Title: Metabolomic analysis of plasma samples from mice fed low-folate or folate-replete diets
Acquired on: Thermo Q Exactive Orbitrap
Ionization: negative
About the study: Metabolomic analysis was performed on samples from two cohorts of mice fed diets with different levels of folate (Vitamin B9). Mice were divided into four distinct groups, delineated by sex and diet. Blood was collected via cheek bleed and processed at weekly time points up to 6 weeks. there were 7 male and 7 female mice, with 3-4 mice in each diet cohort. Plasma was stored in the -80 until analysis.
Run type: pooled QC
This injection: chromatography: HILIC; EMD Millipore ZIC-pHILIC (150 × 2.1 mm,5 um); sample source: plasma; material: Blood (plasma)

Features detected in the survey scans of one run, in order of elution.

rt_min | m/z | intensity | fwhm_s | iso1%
0.19 | 125.900 | 5.6e4 | 18 | -
0.23 | 379.868 | 1.5e4 | 11 | -
0.29 | 476.841 | 1.6e4 | 15 | -
0.29 | 127.015 | 1.5e4 | 27 | -
0.33 | 173.082 | 1.5e4 | 7 | -
0.39 | 250.153 | 1.6e4 | 26 | -
0.43 | 273.892 | 1.9e4 | 67 | -
0.45 | 125.900 | 6.0e4 | 12 | -
0.45 | 209.002 | 1.5e4 | 23 | -
0.47 | 221.151 | 1.4e4 | 30 | -
0.57 | 280.237 | 1.6e4 | 24 | -
0.64 | 121.066 | 1.7e4 | 41 | -
0.64 | 327.986 | 1.5e4 | 13 | -
0.66 | 94.984 | 2.1e4 | 22 | -
0.66 | 307.213 | 1.6e4 | 16 | -
0.70 | 125.900 | 6.7e4 | 10 | -
0.70 | 257.240 | 1.8e4 | 19 | -
0.72 | 117.929 | 4.0e4 | 92 | -
0.74 | 293.892 | 1.6e4 | 75 | -
0.80 | 125.900 | 6.1e4 | 9 | -
0.86 | 277.185 | 1.5e4 | 6 | -
0.90 | 476.840 | 1.9e4 | 61 | -
0.90 | 150.068 | 1.5e4 | 9 | -
0.90 | 126.905 | 1.5e4 | 22 | -
0.90 | 461.859 | 1.5e4 | 28 | -
0.94 | 79.957 | 4.1e4 | 22 | -
0.94 | 94.984 | 2.1e4 | 5 | -
0.96 | 167.054 | 3.3e4 | 30 | -
1.00 | 303.929 | 1.5e4 | 11 | -
1.00 | 120.046 | 1.4e4 | 13 | -
1.02 | 479.869 | 1.6e4 | 17 | -
1.04 | 145.124 | 1.7e4 | 47 | -
1.08 | 600.800 | 1.5e4 | 19 | -
1.08 | 266.152 | 1.4e4 | 19 | -
1.12 | 172.001 | 1.6e4 | 43 | -
1.12 | 312.973 | 1.5e4 | 32 | -
1.14 | 292.892 | 8.4e4 | 88 | -
1.14 | 484.837 | 1.8e4 | 10 | -
1.14 | 78.967 | 1.6e4 | 57 | -
1.16 | 474.844 | 8.0e4 | 64 | -
1.18 | 229.072 | 2.2e4 | 73 | -
1.18 | 96.970 | 1.6e4 | 34 | -
1.18 | 436.830 | 1.5e4 | 15 | -
1.20 | 172.106 | 1.5e4 | 26 | -
1.22 | 294.766 | 1.7e4 | 21 | -
1.24 | 74.025 | 1.6e4 | 32 | -
1.24 | 114.056 | 1.6e4 | 32 | -
1.28 | 199.062 | 2.1e4 | 66 | -
1.28 | 168.067 | 1.6e4 | 10 | -
1.28 | 381.863 | 1.5e4 | 12 | -
1.28 | 442.870 | 1.5e4 | 17 | -
1.30 | 184.968 | 1.7e4 | 66 | -
1.32 | 461.859 | 1.5e4 | 10 | -
1.34 | 343.065 | 5.4e4 | 88 | -
1.34 | 177.904 | 1.6e4 | 77 | -
1.34 | 82.961 | 1.6e4 | 22 | -
1.36 | 216.831 | 3.5e4 | 88 | -
1.36 | 475.843 | 2.9e4 | 38 | -
1.36 | 413.880 | 1.6e4 | 43 | -
1.36 | 164.036 | 1.5e4 | 61 | -
1.36 | 409.981 | 1.5e4 | 9 | -
1.38 | 166.062 | 2.7e4 | 86 | -
1.38 | 415.876 | 2.1e4 | 44 | -
1.38 | 116.072 | 1.7e4 | 43 | -
1.40 | 167.072 | 1.5e4 | 57 | -
1.45 | 97.041 | 1.6e4 | 78 | -
1.47 | 94.984 | 2.5e4 | 13 | -
1.47 | 153.067 | 1.5e4 | 15 | -
1.49 | 367.013 | 9.3e4 | 7 | -
1.49 | 365.017 | 5.8e4 | 6 | -
1.49 | 227.166 | 1.8e4 | 11 | -
1.51 | 639.273 | 9.2e4 | 5 | -
1.51 | 366.015 | 8.9e4 | 7 | -
1.51 | 368.012 | 3.9e4 | 6 | -
1.51 | 298.083 | 3.7e4 | 7 | -
1.53 | 907.538 | 5.6e4 | 6 | 41
1.53 | 136.052 | 2.1e4 | 32 | -
1.55 | 736.524 | 5.7e4 | 11 | 53
1.55 | 534.303 | 4.0e4 | 11 | -
1.55 | 219.172 | 3.7e4 | 8 | -
1.55 | 604.464 | 2.7e4 | 6 | -
1.55 | 669.077 | 2.6e4 | 6 | -
1.57 | 627.503 | 1.2e5 | 13 | 41
1.57 | 484.306 | 1.1e5 | 9 | -
1.57 | 473.284 | 9.8e4 | 12 | 40
1.57 | 881.525 | 7.5e4 | 13 | 61
1.57 | 489.278 | 7.2e4 | 13 | -
1.57 | 279.735 | 6.6e4 | 14 | -
1.57 | 773.541 | 6.5e4 | 11 | -
1.57 | 98.396 | 6.4e4 | 19 | -
1.57 | 745.509 | 6.3e4 | 8 | -
1.57 | 264.210 | 4.1e4 | 11 | -
1.57 | 788.525 | 3.2e4 | 6 | -
1.57 | 221.801 | 2.9e4 | 7 | -
1.57 | 225.797 | 2.1e4 | 5 | -
1.58 | 909.556 | 1.2e5 | 12 | 57
1.58 | 555.444 | 1.2e5 | 13 | 37
1.58 | 429.375 | 1.2e5 | 14 | -
1.58 | 98.510 | 1.0e5 | 12 | -
1.58 | 764.529 | 9.7e4 | 14 | 51
